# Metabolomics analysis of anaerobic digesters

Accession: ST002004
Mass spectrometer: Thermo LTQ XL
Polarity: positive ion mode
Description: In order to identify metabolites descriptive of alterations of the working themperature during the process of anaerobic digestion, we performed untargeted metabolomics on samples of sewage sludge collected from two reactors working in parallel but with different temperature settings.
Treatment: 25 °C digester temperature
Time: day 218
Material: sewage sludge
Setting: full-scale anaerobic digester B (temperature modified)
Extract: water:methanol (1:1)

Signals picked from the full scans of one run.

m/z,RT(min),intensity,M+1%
167.964,19.31,1.1e4,-
378.321,19.31,1.0e4,-
321.130,19.31,8.2e3,-
164.107,19.32,6.3e4,-
178.125,19.32,2.2e4,-
326.066,19.32,1.6e4,-
204.994,19.32,1.5e4,-
105.042,19.32,1.5e4,-
61.047,19.32,1.1e4,-
316.001,19.32,8.8e3,-
138.938,19.34,9.3e3,-
83.060,19.34,7.8e3,-
164.119,19.35,1.2e4,-
60.057,19.37,8.3e3,-
118.086,19.38,1.5e4,-
480.279,19.38,9.9e3,-
567.328,19.41,1.8e4,33
287.116,19.43,1.1e5,-
81.987,19.43,3.2e4,-
112.895,19.43,2.2e4,-
326.068,19.43,1.3e4,-
117.113,19.43,1.3e4,-
164.099,19.43,1.2e4,-
183.047,19.43,1.0e4,-
164.106,19.44,6.1e4,-
164.102,19.44,2.2e4,-
166.113,19.46,1.4e4,-
164.097,19.46,9.1e3,-
64.015,19.50,3.5e5,-
164.116,19.50,2.4e4,-
164.120,19.50,1.3e4,-
114.091,19.52,1.7e4,-
80.993,19.53,9.8e3,-
364.091,19.55,2.1e4,-
150.094,19.55,1.3e4,-
242.087,19.55,1.1e4,-
358.367,19.55,7.9e3,-
114.892,19.56,9.8e3,-
153.090,19.56,9.5e3,-
207.159,19.56,8.4e3,-
193.143,19.56,8.3e3,-
165.109,19.58,2.2e5,-
268.097,19.58,2.9e4,-
384.081,19.58,1.9e4,-
158.984,19.58,1.2e4,-
167.110,19.58,1.2e4,-
267.171,19.58,1.1e4,-
243.287,19.58,7.9e3,-
146.093,19.59,2.1e4,-
98.975,19.59,1.3e4,-
325.072,19.59,1.3e4,-
480.279,19.59,1.1e4,-
123.090,19.59,8.5e3,-
64.015,19.61,3.8e5,-
181.028,19.61,3.1e5,-
414.953,19.61,1.2e4,-
139.991,19.61,9.4e3,-
141.005,19.62,1.0e4,-
286.107,19.64,1.2e4,-
165.965,19.64,1.0e4,-
158.986,19.64,8.2e3,-
74.096,19.65,1.1e5,-
261.130,19.67,1.2e4,-
286.122,19.67,9.5e3,-
118.086,19.68,2.1e4,-
105.042,19.68,1.2e4,-
200.027,19.68,1.1e4,-
302.305,19.70,8.1e3,-
81.987,19.71,2.9e4,-
398.002,19.71,1.4e4,-
611.354,19.71,1.1e4,-
83.060,19.71,9.0e3,-
114.091,19.73,2.2e4,-
109.076,19.73,1.0e4,-
151.096,19.73,8.3e3,-
158.996,19.74,1.4e5,-
287.116,19.77,1.2e5,-
60.063,19.77,2.9e4,-
165.109,19.79,2.7e5,6
64.015,19.80,3.5e5,-
435.250,19.80,1.8e4,-
243.287,19.80,7.9e3,-
164.106,19.83,5.9e4,-
105.042,19.83,1.2e4,-
199.180,19.83,1.2e4,-
382.028,19.83,9.2e3,-
200.026,19.85,1.7e4,-
104.992,19.86,1.2e4,-
411.321,19.86,1.0e4,-
81.987,19.88,3.2e4,-
325.072,19.88,2.0e4,-
289.112,19.88,8.5e3,-
60.057,19.92,9.0e3,-
167.110,19.92,8.7e3,-
130.158,19.94,9.1e4,-
164.079,19.94,1.4e4,-
459.351,19.94,1.1e4,-
267.172,19.94,8.0e3,-
104.107,19.95,1.0e4,-
81.044,19.95,9.4e3,-
164.125,19.95,8.1e3,-
114.091,19.97,1.5e4,-
288.116,19.97,1.3e4,-
98.975,20.00,1.5e4,-
172.152,20.01,8.1e3,-
64.015,20.06,3.2e5,-
165.109,20.06,2.4e5,-
183.047,20.06,1.5e4,-
118.086,20.07,2.7e4,-
326.066,20.07,1.1e4,-
166.116,20.07,8.9e3,-
87.091,20.07,8.7e3,-
286.107,20.09,1.6e4,-
325.071,20.09,1.5e4,-
109.076,20.09,8.9e3,-
194.117,20.09,8.4e3,-
64.015,20.10,3.3e5,-
112.895,20.10,2.7e4,-
77.071,20.10,1.5e4,-
81.987,20.13,3.1e4,-
164.120,20.13,1.1e4,-
200.019,20.13,1.1e4,-
326.067,20.15,1.4e4,-
464.307,20.15,9.8e3,-
164.107,20.16,1.1e5,-
146.094,20.16,2.6e4,-
104.107,20.16,1.1e4,-
151.096,20.16,9.9e3,-
139.990,20.16,9.6e3,-
206.991,20.16,9.3e3,-
420.280,20.16,9.1e3,-
64.015,20.18,3.8e5,-
164.113,20.18,5.1e4,-
325.073,20.18,2.0e4,-
286.123,20.18,1.3e4,-
114.091,20.18,1.2e4,-
213.934,20.19,9.2e3,-
83.060,20.21,8.2e3,-
524.304,20.21,8.0e3,-
146.094,20.22,2.0e4,-
98.975,20.22,1.2e4,-
200.027,20.22,9.3e3,-
480.279,20.22,8.7e3,-
165.109,20.25,2.7e5,-
96.921,20.25,1.4e4,-
243.287,20.25,9.3e3,-
181.028,20.28,2.5e5,-
325.073,20.28,1.5e4,-
218.996,20.30,1.4e4,-
80.993,20.33,1.1e4,-
114.091,20.34,2.2e4,-
414.954,20.34,8.1e3,-
164.139,20.36,9.7e3,-
309.098,20.36,8.2e3,-
165.109,20.37,2.5e5,-
164.106,20.37,5.8e4,-
611.355,20.37,9.7e3,-
164.096,20.37,9.4e3,-
140.001,20.42,2.0e5,-
164.117,20.42,1.6e4,-
222.004,20.42,1.3e4,-
288.117,20.42,1.2e4,-
155.154,20.42,8.7e3,-
382.028,20.42,8.3e3,-
138.938,20.42,8.0e3,-
193.142,20.42,7.8e3,-
81.987,20.51,3.7e4,-
120.966,20.51,3.1e4,-
98.975,20.51,1.2e4,-
105.042,20.51,1.1e4,-
64.015,20.52,3.7e5,2
112.895,20.52,2.4e4,-
326.066,20.52,1.5e4,-
213.934,20.52,1.4e4,-
199.180,20.52,8.4e3,-
459.350,20.52,8.4e3,-
164.114,20.54,5.2e4,-
114.091,20.54,1.7e4,-
146.099,20.54,1.3e4,-
286.122,20.54,1.1e4,-
325.072,20.55,1.5e4,-
83.060,20.55,9.8e3,-
164.106,20.58,5.1e4,-
164.117,20.58,2.5e4,-
164.079,20.58,1.6e4,-
164.140,20.58,1.6e4,-
590.424,20.61,7.8e3,-
286.120,20.64,3.2e4,-
124.094,20.64,1.9e4,-
242.087,20.64,1.5e4,-
158.985,20.64,1.1e4,-
207.159,20.64,8.6e3,-
139.990,20.66,9.0e3,-
158.012,20.67,3.6e4,-
480.279,20.67,9.4e3,-
164.140,20.69,1.3e4,-
114.893,20.69,1.2e4,-
138.938,20.69,1.1e4,-
164.113,20.70,7.5e4,-
325.072,20.70,1.7e4,-
289.113,20.70,1.6e4,-
286.107,20.70,1.6e4,-
503.376,20.70,1.4e4,-
164.098,20.70,1.2e4,-
200.026,20.70,9.7e3,-
140.001,20.73,1.9e5,-
158.996,20.73,4.9e4,-
164.123,20.73,9.2e3,-
166.116,20.75,9.4e3,-
194.117,20.78,9.2e3,-
326.066,20.79,1.3e4,-
356.351,20.79,8.7e3,-
105.042,20.79,8.3e3,-
192.141,20.81,4.7e4,-
165.965,20.81,1.1e4,-
61.047,20.81,9.6e3,-
96.921,20.81,9.2e3,-
141.005,20.81,7.9e3,-
101.071,20.84,7.3e4,-
195.122,20.84,8.3e3,-
419.276,20.87,2.3e4,-
87.091,20.87,9.0e3,-
325.069,20.88,1.1e4,-
77.071,20.88,9.2e3,-
213.934,20.88,8.9e3,-
206.991,20.90,7.9e3,-
64.015,20.91,3.4e5,-
140.001,20.91,1.8e5,-
204.141,20.91,1.7e4,-
260.044,20.91,1.0e4,-
165.109,20.93,3.0e5,5
74.096,20.93,1.0e5,-
218.996,20.93,9.4e3,-
306.263,20.94,1.3e4,-
406.202,20.94,1.0e4,-
611.354,20.94,9.4e3,-
164.091,20.94,9.0e3,-
164.100,20.96,1.8e4,-
268.097,20.97,2.3e4,-
77.071,20.97,1.5e4,-
372.347,20.97,8.4e3,-
60.057,20.99,8.9e3,-
164.124,20.99,8.7e3,-
83.060,21.00,1.1e4,-
164.106,21.02,6.1e4,-
286.108,21.02,1.7e4,-
164.107,21.03,8.3e4,-
344.166,21.03,1.9e4,-
281.188,21.03,8.4e3,-
286.106,21.05,1.8e4,-
286.098,21.05,8.9e3,-
140.001,21.06,1.8e5,-
166.116,21.06,8.4e3,-
326.067,21.08,1.1e4,-
224.128,21.08,9.0e3,-
438.377,21.08,8.5e3,-
199.180,21.11,1.2e4,-
243.287,21.11,8.0e3,-
64.015,21.12,3.0e5,-
151.096,21.12,1.0e4,-
136.940,21.14,5.2e4,-
105.042,21.14,1.1e4,-
83.060,21.14,9.5e3,-
146.093,21.15,1.9e4,-
61.047,21.15,9.5e3,-
268.102,21.18,1.5e4,-
242.087,21.18,1.2e4,-
158.012,21.20,2.8e4,-
98.975,21.20,9.9e3,-
165.965,21.20,8.6e3,-
158.985,21.20,8.4e3,-
166.114,21.21,1.8e4,-
330.336,21.21,1.4e4,-
64.015,21.23,3.5e5,-
287.116,21.23,1.2e5,-
118.086,21.23,4.4e4,-
82.970,21.23,1.0e4,-
590.424,21.23,9.2e3,-
81.044,21.24,1.0e4,-
105.042,21.29,1.1e4,-
138.938,21.29,8.7e3,-
325.072,21.30,1.4e4,-
60.044,21.32,4.1e5,-
288.117,21.33,1.2e4,-
104.107,21.33,1.0e4,-
289.113,21.33,8.8e3,-
124.086,21.33,8.5e3,-
130.058,21.35,8.4e3,-
146.099,21.36,1.2e4,-
316.985,21.36,1.0e4,-
406.203,21.36,8.1e3,-
112.895,21.38,2.3e4,-
286.107,21.38,2.1e4,-
56.049,21.38,9.3e3,-
81.987,21.39,2.6e4,-
117.113,21.39,2.6e4,-
268.103,21.39,1.3e4,-
222.005,21.39,8.5e3,-
268.096,21.41,1.8e4,-
155.154,21.42,7.9e3,-
165.109,21.44,3.1e5,-
98.975,21.44,1.0e4,-
267.171,21.44,9.6e3,-
242.087,21.45,1.6e4,-
326.068,21.45,1.1e4,-
164.113,21.47,7.0e4,-
286.124,21.47,1.1e4,-
81.044,21.47,9.3e3,-
399.999,21.47,8.3e3,-
166.106,21.48,2.0e5,-
268.097,21.48,2.0e4,-
165.109,21.50,3.1e5,-
178.125,21.50,2.7e4,-
124.095,21.51,1.3e4,-
192.141,21.53,4.9e4,15
325.072,21.53,1.5e4,-
503.375,21.53,1.1e4,-
181.028,21.56,2.0e5,-
164.103,21.56,3.4e4,-
112.895,21.56,2.1e4,-
326.066,21.56,1.4e4,-
164.106,21.57,8.1e4,-
609.174,21.57,7.8e3,-
164.099,21.59,1.7e4,-
56.049,21.63,8.2e3,-
287.116,21.66,9.5e4,-
146.980,21.66,1.2e4,-
382.028,21.68,1.0e4,-
164.094,21.71,1.3e4,-
372.347,21.71,8.0e3,-
286.119,21.72,4.0e4,-
165.115,21.72,1.6e4,-
207.159,21.72,8.7e3,-
194.722,21.72,8.5e3,-
181.028,21.74,1.6e5,-
287.116,21.74,1.0e5,-
146.094,21.74,2.1e4,-
268.103,21.74,1.4e4,-
194.117,21.74,1.1e4,-
155.087,21.74,7.8e3,-
64.015,21.75,2.7e5,-
326.067,21.75,1.2e4,-
503.376,21.75,1.1e4,-
96.921,21.75,1.0e4,-
141.005,21.75,8.4e3,-
199.180,21.75,8.3e3,-
104.107,21.77,1.0e4,-
123.091,21.78,3.8e5,-
166.106,21.78,2.0e5,7
60.057,21.78,1.1e4,-
192.141,21.80,4.3e4,-
286.107,21.80,2.0e4,-
112.895,21.80,1.9e4,-
406.202,21.80,1.1e4,-
165.109,21.81,3.4e5,-
64.015,21.81,3.3e5,-
118.086,21.81,6.9e4,-
180.978,21.81,2.3e4,-
268.103,21.81,1.6e4,-
124.086,21.81,1.3e4,-
96.921,21.81,1.0e4,-
83.060,21.81,9.0e3,-
151.096,21.81,8.4e3,-
391.284,21.83,1.1e4,-
114.091,21.84,1.7e4,-
356.352,21.84,8.6e3,-
104.992,21.86,9.7e3,-
164.101,21.90,1.8e4,-
325.072,21.90,1.7e4,-
64.015,21.92,2.7e5,-
170.128,21.92,2.6e4,-
326.068,21.92,1.6e4,-
172.152,21.92,9.1e3,-
155.154,21.92,8.2e3,-
164.107,21.93,8.1e4,-
166.114,21.93,1.5e4,-
183.047,21.95,9.6e3,-
74.096,21.96,7.9e4,-
414.322,21.96,1.6e4,-
328.321,21.96,8.7e3,-
289.113,21.96,8.3e3,-
325.072,21.98,2.0e4,-
204.141,21.98,1.2e4,-
267.171,21.99,1.1e4,-
117.113,22.04,3.8e4,-
77.071,22.04,1.1e4,-
74.096,22.05,9.0e4,-
164.079,22.05,1.7e4,-
449.216,22.05,1.1e4,-
146.980,22.05,1.1e4,-
482.405,22.05,8.8e3,-
81.987,22.07,2.6e4,-
164.140,22.07,1.6e4,-
164.095,22.07,9.8e3,-
105.042,22.07,9.6e3,-
104.106,22.08,1.1e4,-
112.895,22.10,1.6e4,-
384.082,22.10,1.2e4,-
455.347,22.11,1.7e4,-
459.350,22.11,8.3e3,-
